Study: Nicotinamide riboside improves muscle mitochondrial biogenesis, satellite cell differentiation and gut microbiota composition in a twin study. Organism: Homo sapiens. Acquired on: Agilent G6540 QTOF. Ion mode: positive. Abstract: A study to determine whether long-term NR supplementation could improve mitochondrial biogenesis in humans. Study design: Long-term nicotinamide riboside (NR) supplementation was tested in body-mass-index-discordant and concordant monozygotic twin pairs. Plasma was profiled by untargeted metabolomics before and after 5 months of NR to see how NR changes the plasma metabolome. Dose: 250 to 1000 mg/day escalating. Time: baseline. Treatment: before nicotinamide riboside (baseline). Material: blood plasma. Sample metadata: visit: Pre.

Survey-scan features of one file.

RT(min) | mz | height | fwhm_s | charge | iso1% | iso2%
0.91 | 755.359 | 1.1e3 | 4 | 1 | 38 | -
0.91 | 833.649 | 1.1e3 | 6 | - | - | -
0.91 | 287.233 | 9.5e2 | 7 | - | - | -
0.91 | 463.126 | 7.7e2 | 3 | - | - | -
0.91 | 831.634 | 6.9e2 | 5 | - | - | -
0.91 | 793.593 | 5.7e2 | 7 | - | - | -
0.91 | 828.701 | 5.0e2 | 4 | - | - | -
0.91 | 214.179 | 4.9e2 | 8 | - | - | -
0.92 | 358.260 | 2.3e3 | 6 | - | - | -
0.92 | 129.103 | 2.2e3 | 4 | - | - | -
0.92 | 308.295 | 2.2e3 | 18 | - | - | -
0.92 | 486.262 | 2.0e3 | 3 | 1 | 34 | 19
0.92 | 456.334 | 1.5e3 | 3 | - | - | -
0.92 | 229.198 | 8.8e2 | 8 | - | - | -
0.92 | 216.195 | 6.5e2 | 3 | - | - | -
0.92 | 262.252 | 6.2e2 | 22 | - | - | -
0.92 | 825.682 | 6.1e2 | 4 | - | - | -
0.92 | 358.093 | 5.1e2 | 6 | - | - | -
0.92 | 835.665 | 5.1e2 | 6 | - | - | -
0.92 | 315.132 | 4.6e2 | 4 | - | - | -
0.93 | 145.097 | 1.6e3 | 2 | - | - | -
0.93 | 466.249 | 1.5e3 | 4 | - | - | -
0.93 | 312.157 | 1.0e3 | 16 | - | - | -
0.93 | 145.985 | 7.6e2 | 16 | - | - | -
0.93 | 321.216 | 7.5e2 | 4 | - | - | -
0.93 | 251.129 | 6.9e2 | 4 | - | - | -
0.93 | 710.205 | 6.7e2 | 16 | - | - | -
0.93 | 791.591 | 6.0e2 | 7 | - | - | -
0.93 | 289.292 | 5.5e2 | 16 | - | - | -
0.93 | 239.083 | 5.1e2 | 9 | - | - | -
0.93 | 283.175 | 4.8e2 | 6 | - | - | -
0.93 | 747.564 | 4.8e2 | 3 | - | - | -
0.93 | 462.320 | 4.7e2 | 6 | - | - | -
0.94 | 771.635 | 1.6e3 | 5 | 1 | 71 | -
0.94 | 466.245 | 1.4e3 | 4 | - | - | -
0.94 | 242.222 | 8.2e2 | 18 | - | - | -
0.94 | 496.169 | 6.8e2 | 3 | - | - | -
0.94 | 272.233 | 5.3e2 | 6 | - | - | -
0.94 | 166.123 | 4.7e2 | 9 | - | - | -
0.95 | 779.604 | 1.7e3 | 5 | - | - | -
0.95 | 428.337 | 1.0e3 | 18 | - | - | -
0.95 | 490.229 | 9.3e2 | 2 | - | - | -
0.95 | 391.342 | 7.1e2 | 16 | - | - | -
0.95 | 778.589 | 6.9e2 | 5 | - | - | -
0.95 | 790.577 | 5.4e2 | 8 | - | - | -
0.95 | 430.314 | 4.3e2 | 5 | - | - | -
0.96 | 743.605 | 2.4e3 | 5 | 1 | 54 | -
0.96 | 451.164 | 1.8e3 | 5 | - | - | -
0.96 | 226.181 | 1.5e3 | 19 | - | - | -
0.96 | 537.535 | 1.2e3 | 20 | - | - | -
0.96 | 377.326 | 1.2e3 | 40 | - | - | -
0.96 | 122.081 | 9.5e2 | 6 | - | - | -
0.96 | 484.410 | 4.5e2 | 7 | - | - | -
0.96 | 364.310 | 4.3e2 | 6 | - | - | -
0.97 | 923.012 | 2.0e3 | 18 | - | - | -
0.97 | 330.228 | 2.0e3 | 2 | - | - | -
0.97 | 244.191 | 1.8e3 | 18 | - | - | -
0.97 | 745.619 | 1.7e3 | 5 | - | - | -
0.97 | 384.347 | 1.7e3 | 16 | 1 | 21 | -
0.97 | 678.561 | 1.2e3 | 4 | - | - | -
0.97 | 266.223 | 1.0e3 | 7 | - | - | -
0.97 | 243.134 | 8.3e2 | 15 | - | - | -
0.97 | 285.299 | 7.8e2 | 15 | - | - | -
0.97 | 157.134 | 6.0e2 | 27 | - | - | -
0.97 | 742.583 | 5.7e2 | 3 | - | - | -
0.97 | 193.143 | 5.5e2 | 10 | - | - | -
0.97 | 700.320 | 4.3e2 | 2 | - | - | -
0.97 | 352.324 | 3.9e2 | 5 | - | - | -
0.98 | 751.573 | 1.8e3 | 4 | 1 | 64 | -
0.98 | 241.093 | 1.8e3 | 2 | - | - | -
0.98 | 753.589 | 1.6e3 | 6 | 1 | 68 | -
0.98 | 664.457 | 1.5e3 | 18 | - | - | -
0.98 | 156.112 | 7.5e2 | 14 | - | - | -
0.99 | 301.119 | 1.4e3 | 13 | - | - | -
0.99 | 767.550 | 1.2e3 | 3 | - | - | -
0.99 | 774.601 | 4.7e2 | 4 | - | - | -
0.99 | 374.289 | 4.3e2 | 5 | - | - | -
1.01 | 408.368 | 2.4e3 | 154 | - | - | -
1.01 | 350.326 | 2.3e3 | 20 | - | - | -
1.01 | 410.293 | 1.5e3 | 3 | - | - | -
1.01 | 331.237 | 1.3e3 | 4 | - | - | -
1.01 | 116.070 | 1.1e3 | 4 | - | - | -
1.01 | 125.000 | 1.1e3 | 12 | - | - | -
1.01 | 381.340 | 7.2e2 | 43 | - | - | -
1.01 | 746.564 | 7.1e2 | 6 | - | - | -
1.01 | 741.588 | 6.8e2 | 6 | - | - | -
1.01 | 234.221 | 6.4e2 | 9 | - | - | -
1.01 | 168.123 | 5.5e2 | 4 | - | - | -
1.02 | 194.118 | 1.4e3 | 17 | - | - | -
1.02 | 100.112 | 1.0e3 | 3 | - | - | -
1.02 | 111.092 | 6.9e2 | 4 | - | - | -
1.02 | 744.548 | 6.0e2 | 6 | - | - | -
1.02 | 713.559 | 5.6e2 | 4 | - | - | -
1.02 | 828.439 | 5.6e2 | 4 | - | - | -
1.02 | 924.019 | 4.2e2 | 9 | - | - | -
1.02 | 794.463 | 4.1e2 | 4 | - | - | -
1.03 | 741.530 | 2.3e3 | 6 | 1 | 43 | 32
1.03 | 1432.154 | 1.0e3 | 4 | 1 | 96 | 49
1.03 | 724.542 | 8.6e2 | 7 | - | - | -
1.03 | 541.451 | 8.2e2 | 13 | - | - | -
